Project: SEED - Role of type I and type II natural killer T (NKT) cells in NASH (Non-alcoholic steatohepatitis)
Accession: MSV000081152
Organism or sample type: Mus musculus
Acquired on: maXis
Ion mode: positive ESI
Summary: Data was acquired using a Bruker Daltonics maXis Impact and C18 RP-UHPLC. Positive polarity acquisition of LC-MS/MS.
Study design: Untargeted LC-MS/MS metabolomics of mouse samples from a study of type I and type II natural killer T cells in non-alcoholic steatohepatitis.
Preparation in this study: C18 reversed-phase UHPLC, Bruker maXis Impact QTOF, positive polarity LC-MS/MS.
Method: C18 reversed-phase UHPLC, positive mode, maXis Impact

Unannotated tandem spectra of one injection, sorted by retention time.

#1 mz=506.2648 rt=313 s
+++ 40-100%: 355.2545	413.2551
++ 10-40%: 373.2653	356.2580	411.2399	374.2686	100.0730
+ 0-10%: 261.1732	145.0982	319.2327	445.1896	199.1422	247.1629	463.2245	372.2502	481.2348	427.1815	147.1096

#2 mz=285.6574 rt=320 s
+++ 40-100%: 215.1141	224.1185	206.1085	197.1029
++ 10-40%: 159.1126	233.1228	105.0665	95.0839	191.1024	145.0974	269.0984	93.0681	161.1287	203.0973	187.0997	119.0826	200.1089	271.1135

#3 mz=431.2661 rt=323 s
+++ 40-100%: 429.2498
++ 10-40%: 431.2619
+ 0-10%: 355.2542	161.1305

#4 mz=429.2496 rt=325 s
+++ 40-100%: 429.2492
++ 10-40%: 427.2088	353.2364
+ 0-10%: 409.1996	355.2538	354.2411	145.0987	187.1413	159.1103	335.2273	336.2310	105.0675	247.1667	95.0832	373.2658	356.2567	109.0968	199.1455

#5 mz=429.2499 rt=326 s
+++ 40-100%: 429.2507
++ 10-40%: 355.2527
+ 0-10%: 427.2138	356.2579	161.1304	159.1117	147.1103	371.2451	373.2646	353.2410	413.2911	337.2490	185.1297	242.1902

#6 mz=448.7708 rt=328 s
+++ 40-100%: 447.2304	429.2193
++ 10-40%: 355.2535	430.2247	159.1123	411.2091
+ 0-10%: 446.2684	356.2559	437.2633	445.2124	161.1288	147.1127	373.2636	437.7628	410.2470	133.0989	195.1326	135.1134

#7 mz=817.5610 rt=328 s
+++ 40-100%: 355.2538	373.2640
++ 10-40%: 356.2569	391.2740	374.2675	337.2434
+ 0-10%: 159.1128	392.2771	357.2604	338.2474	353.2376	319.2338	161.1282	375.2708	343.2536	371.2485	173.1279

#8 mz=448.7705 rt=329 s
+++ 40-100%: 447.2294	429.2195
++ 10-40%: 355.2547	159.1134	411.2105	430.2210
+ 0-10%: 445.2195	356.2578	135.1137	446.2657	161.1296	147.1100	95.0826	437.2644	427.2055	373.2637	431.2228	195.1323

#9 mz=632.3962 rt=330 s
+++ 40-100%: 632.3992
++ 10-40%: 447.2329	355.2553	373.2667	429.2168	465.2408
+ 0-10%: 159.1113	481.2378	356.2533	430.2168	630.3185	337.2439	410.2461	483.2548	623.3890	445.2124	448.2296	161.1278

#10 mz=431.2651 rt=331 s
+++ 40-100%: 431.2658
++ 10-40%: 429.2514

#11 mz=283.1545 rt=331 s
+++ 40-100%: 215.1143	224.1190	206.1072
++ 10-40%: 197.1025	200.1093	159.1141	233.1232	196.0890	133.0974	93.0684	95.0829	187.0821	105.0679	251.0881	145.0980	107.0822	161.1296	191.1030

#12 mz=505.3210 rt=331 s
+++ 40-100%: 505.3216
++ 10-40%: 355.2527
+ 0-10%: 356.2599	373.2648	445.1887	159.1133	255.2134	374.2671	337.2430	411.2455	427.1788	229.1495	357.2577	463.2024

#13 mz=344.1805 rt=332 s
+++ 40-100%: 239.1406
++ 10-40%: 222.1796	223.1616	155.1375	139.0176	240.1886
+ 0-10%: 240.1441	284.1632	344.1800	241.1404	258.1454	95.0845	130.9975	238.1574	93.0650	147.1147	81.0666	88.0355

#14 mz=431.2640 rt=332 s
+++ 40-100%: 431.2612	429.2520
+ 0-10%: 355.2568	119.0822	429.2073	183.1169

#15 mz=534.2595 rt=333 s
+++ 40-100%: 465.2418	447.2311
++ 10-40%: 466.2426	142.9345	429.2209	511.2439	448.2340	430.2237	483.2493
+ 0-10%: 493.2328	411.2088	417.2292	435.2393	512.2463	130.0477	445.2024	317.1698	463.2193

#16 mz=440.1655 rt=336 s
+++ 40-100%: 335.1805	317.1706
++ 10-40%: 353.1898	336.1853	318.1738
+ 0-10%: 354.1954	337.1837	265.1045	353.1529	247.0946	315.1551	333.1633

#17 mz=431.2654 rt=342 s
+++ 40-100%: 431.2655
++ 10-40%: 355.2533
+ 0-10%: 429.2233	356.2581	411.2102	393.1977	357.2636	412.2144	159.1139	147.1105	199.1438	261.1772	171.1136	245.1471	173.1284	254.1975	157.0995	213.1567

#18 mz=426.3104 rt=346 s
+++ 40-100%: 355.2544
++ 10-40%: 356.2591	373.2615	245.1487
+ 0-10%: 119.0822	337.2442	145.0941	213.1533	147.1149	259.1619	199.1408	161.1313	214.1619	133.0999	319.2402	107.0826	160.1138	273.1764

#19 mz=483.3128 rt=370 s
+++ 40-100%: 335.1826	317.1712	353.1917
++ 10-40%: 336.1852
+ 0-10%: 318.1781	354.1942

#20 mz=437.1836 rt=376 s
+++ 40-100%: 437.1827
++ 10-40%: 335.1829
+ 0-10%: 353.1956	317.1772	303.1133

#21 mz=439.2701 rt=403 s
+++ 40-100%: 439.2681
++ 10-40%: 352.2397
+ 0-10%: 421.2624	353.2406	128.0291	377.2712	140.0243	387.8444

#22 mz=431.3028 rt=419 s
+++ 40-100%: 145.0582	106.0481	280.2581
++ 10-40%: 251.2321	116.0332	281.2598	149.1296	326.2715
+ 0-10%: 149.0929	395.2839	95.0844	111.1150	135.1136	163.0694	83.0835	109.0990	233.2207	121.0991

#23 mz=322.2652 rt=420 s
+++ 40-100%: 322.2658
++ 10-40%: 109.0733	305.2894
+ 0-10%: 232.9308	269.9103	214.9217

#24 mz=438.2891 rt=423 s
+++ 40-100%: 266.2789
++ 10-40%: 284.2905	267.2826	438.2896
+ 0-10%: 155.0072	364.2555	285.2942	420.2786	321.8305

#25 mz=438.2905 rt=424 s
+++ 40-100%: 266.2798
++ 10-40%: 267.2845	284.2907	438.2919
+ 0-10%: 420.2872	285.2924	335.1829

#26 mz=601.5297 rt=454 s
+++ 40-100%: 283.2583	265.2477	247.2374
++ 10-40%: 284.2615	266.2510	153.1247	149.1297	139.1094	167.1399	135.1146	163.1453
+ 0-10%: 181.1554	177.1609	248.2412	195.1708	199.1660	185.1506	125.0937

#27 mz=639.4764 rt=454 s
+++ 40-100%: 357.2249	339.2143
++ 10-40%: 639.4758	375.2351	321.2042	358.2283	340.2178
+ 0-10%: 322.2075	376.2375	359.2282	341.2188

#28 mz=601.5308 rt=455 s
+++ 40-100%: 283.2585	265.2478
++ 10-40%: 247.2380	266.2511	284.2609	139.1095	167.1399	153.1249	135.1143	163.1457	149.1296	177.1599
+ 0-10%: 181.1557	199.1670	195.1717	157.1195	248.2417	185.1502

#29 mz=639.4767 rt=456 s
+++ 40-100%: 357.2245	339.2147
++ 10-40%: 639.4771	358.2279	321.2041	340.2180	375.2355
+ 0-10%: 322.2071	376.2370	341.2201	359.2333

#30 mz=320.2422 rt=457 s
+++ 40-100%: 95.0824	232.9293	135.1138	107.0822
